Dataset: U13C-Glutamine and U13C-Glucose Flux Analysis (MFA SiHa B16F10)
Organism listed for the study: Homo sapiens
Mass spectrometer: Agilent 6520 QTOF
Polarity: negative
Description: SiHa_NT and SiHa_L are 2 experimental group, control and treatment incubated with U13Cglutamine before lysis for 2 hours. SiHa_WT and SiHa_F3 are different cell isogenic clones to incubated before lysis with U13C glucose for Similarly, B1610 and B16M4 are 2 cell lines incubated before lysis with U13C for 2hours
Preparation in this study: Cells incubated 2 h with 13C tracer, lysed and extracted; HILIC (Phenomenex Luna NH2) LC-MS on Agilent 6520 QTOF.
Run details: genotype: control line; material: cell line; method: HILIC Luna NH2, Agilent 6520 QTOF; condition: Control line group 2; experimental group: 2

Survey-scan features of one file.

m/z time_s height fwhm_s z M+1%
93.034 154 4.6e3 11 - -
289.057 155 4.8e3 9 1 26
271.100 156 1.1e4 14 1 21
391.288 156 1.0e4 26 1 30
996.010 157 1.1e4 25 1 26
417.072 158 5.6e3 11 1 27
388.155 164 3.2e4 16 1 27
215.033 172 8.4e3 82 - -
865.502 179 8.4e3 17 1 54
867.515 179 5.2e3 17 1 85
421.226 181 3.4e4 14 1 23
733.549 182 8.0e3 20 1 46
335.225 182 4.7e3 15 1 19
307.194 183 1.8e4 14 1 18
337.205 183 6.9e3 13 1 19
321.210 183 6.7e3 16 1 21
381.226 183 4.7e3 17 - -
465.303 184 3.0e4 17 1 30
759.565 184 1.4e4 21 1 49
293.179 186 4.2e4 15 1 18
323.190 186 6.0e3 16 1 21
367.214 187 4.5e3 18 - -
309.175 188 6.8e3 15 - -
819.518 188 6.2e3 20 1 54
353.200 188 4.6e3 14 1 23
1040.037 191 4.7e4 4 1 25
966.000 191 2.9e4 4 - -
279.163 191 2.3e4 17 1 18
982.993 191 7.8e3 4 - -
1001.916 191 6.0e3 4 - -
999.920 191 5.2e3 4 - -
806.987 191 4.3e3 4 - -
265.147 193 7.3e4 16 1 14
339.199 194 6.9e3 17 1 29
747.563 194 6.3e3 21 - -
325.184 196 1.6e4 16 1 19
1040.040 197 5.5e4 4 1 25
966.002 197 2.6e4 4 - -
982.996 197 7.7e3 4 - -
999.922 197 5.8e3 4 - -
492.344 197 5.2e3 19 - -
223.050 199 1.5e4 112 - -
311.168 200 1.3e4 18 1 22
373.125 203 8.0e4 84 - -
221.052 203 4.3e4 111 - -
119.036 204 6.1e4 4 1 6
1040.037 204 5.5e4 4 1 25
805.983 204 3.0e4 4 - -
965.998 204 2.7e4 4 1 46
982.993 204 8.3e3 4 - -
1001.917 204 6.1e3 4 - -
705.990 204 4.3e3 5 - -
297.152 205 4.7e3 16 1 20
687.543 206 5.3e3 26 - -
372.127 207 2.3e4 82 - -
374.137 207 1.2e4 82 - -
748.562 209 5.2e3 24 - -
761.580 211 4.7e4 25 1 48
616.470 212 6.9e3 23 - -
289.051 213 1.0e4 112 - -
209.083 213 5.0e3 19 - -
764.570 214 5.9e3 30 - -
367.104 215 1.0e4 75 - -
719.486 215 5.6e3 16 1 45
776.585 217 7.4e3 20 - -
327.233 218 1.1e4 19 1 31
832.653 222 6.4e3 25 1 55
379.244 223 1.5e4 13 - -
283.264 225 4.6e5 20 1 19
241.072 225 5.5e3 20 - -
281.248 226 4.0e4 20 1 20
469.347 226 3.4e4 22 1 22
776.560 226 9.3e3 6 - -
1040.037 228 3.9e4 4 1 28
966.000 228 2.0e4 4 - -
982.993 228 6.6e3 4 - -
279.232 228 5.7e3 20 - -
269.247 229 7.5e3 13 - -
751.530 230 1.5e4 24 - -
747.518 231 3.9e4 24 1 47
773.534 231 1.8e4 25 1 52
187.007 231 1.4e4 18 1 11
756.546 231 5.4e3 24 - -
255.233 232 6.5e5 21 1 17
441.316 232 3.3e4 24 1 20
753.537 232 1.6e4 23 1 55
435.295 232 4.4e3 23 - -
750.527 233 2.8e4 24 - -
351.220 233 1.3e4 23 1 28
721.501 233 1.2e4 42 1 47
776.548 233 1.1e4 18 1 49
752.533 233 8.5e3 25 - -
467.322 233 8.2e3 26 - -
283.163 234 8.8e3 41 - -
212.088 234 4.7e3 63 - -
757.551 234 4.5e3 26 - -
758.554 234 4.3e3 23 - -
253.217 235 1.1e4 22 1 19
297.243 236 1.0e4 24 1 23
369.120 236 5.2e3 86 - -
241.217 237 6.1e3 23 1 17
311.154 237 5.2e3 52 - -
317.173 239 2.4e4 49 - -
131.090 241 4.4e4 52 1 10
312.164 242 4.4e3 39 - -
310.150 243 3.4e4 54 - -
762.532 243 5.5e3 6 - -
130.087 245 6.1e5 53 - -
316.170 245 3.1e5 49 - -
375.140 245 2.7e4 76 1 12
381.159 245 2.1e4 75 - -
1040.043 246 3.6e4 4 1 27
966.003 246 2.3e4 4 - -
181.071 246 1.9e4 82 - -
227.201 246 1.1e4 25 - -
982.995 246 7.0e3 4 - -
157.036 246 4.5e3 44 - -
105.038 247 1.1e4 71 - -
74.024 247 1.0e4 67 - -
315.167 248 1.8e4 48 - -
564.229 248 6.6e3 72 - -
187.090 249 1.8e4 75 - -
380.159 249 9.6e3 72 - -
318.178 249 9.0e3 46 - -
377.146 251 7.5e3 77 - -
379.145 252 1.6e5 78 - -
378.146 252 5.6e4 78 - -
154.062 252 4.6e3 58 - -
184.072 253 1.0e4 56 - -
136.051 253 6.2e3 54 - -
185.076 254 1.7e5 55 - -
565.228 254 1.6e4 73 - -
883.534 254 1.6e4 21 1 62
149.054 254 1.2e4 65 - -
559.208 254 7.0e3 78 - -
118.041 255 2.9e4 87 - -
167.065 255 1.9e4 59 - -
857.519 255 1.1e4 20 1 52
89.039 255 8.5e3 88 - -
860.531 255 7.6e3 21 - -
859.531 255 5.3e3 24 - -
92.035 256 5.0e4 67 - -
342.160 256 5.4e3 88 - -
61.021 257 2.2e4 78 - -
720.496 257 1.4e4 25 - -
269.212 257 1.2e4 30 - -
243.064 257 6.5e3 55 - -
100.031 257 4.5e3 84 - -
269.147 259 9.1e3 47 1 15
909.551 259 5.9e3 25 1 66
303.157 260 1.1e4 44 - -
123.048 261 2.6e4 59 - -
301.151 261 1.0e4 44 - -
88.041 261 4.3e3 90 - -
302.155 263 1.6e5 43 - -
912.566 263 5.7e3 33 - -
304.162 263 4.7e3 43 - -
285.110 264 5.6e3 39 - -
885.550 266 5.7e4 31 1 56
1040.040 266 4.2e4 4 1 26
966.001 266 2.3e4 4 - -
911.564 266 7.5e3 31 - -
982.997 266 6.9e3 4 - -
999.921 266 5.3e3 4 - -
244.137 269 5.2e3 26 - -
775.549 270 7.8e3 38 - -
887.560 271 1.8e4 62 1 80
271.102 279 1.1e4 47 - -
838.544 280 6.9e3 38 1 52
861.548 281 7.2e3 52 - -
405.153 283 1.5e4 102 1 34
470.227 283 4.9e3 47 - -
836.535 284 5.4e3 49 - -
116.072 285 4.7e5 61 - -
296.134 286 3.0e4 59 1 14
465.173 287 5.2e3 44 1 41
255.132 288 1.1e4 39 - -
117.074 289 3.0e4 63 - -
835.534 289 1.0e4 37 - -
253.123 289 9.3e3 28 1 22
1040.041 293 3.5e4 4 1 25
966.002 293 2.4e4 4 - -
171.138 293 7.1e3 34 1 15
982.995 293 6.1e3 5 - -
1001.920 293 5.1e3 4 - -
999.921 293 4.5e3 4 - -
303.141 294 7.6e3 9 1 26
328.144 294 4.6e3 50 - -
157.123 297 2.9e4 41 - -
746.512 298 1.2e4 35 - -
350.154 300 5.3e4 33 - -
764.523 300 7.5e3 51 1 51
351.150 301 8.1e3 35 - -
147.045 303 2.3e4 40 - -
164.071 305 3.9e5 41 1 10
373.167 306 5.9e3 27 - -
289.093 307 4.9e3 13 - -
344.134 308 2.6e4 45 1 22
333.092 309 1.4e4 44 - -
334.126 309 1.2e4 31 - -
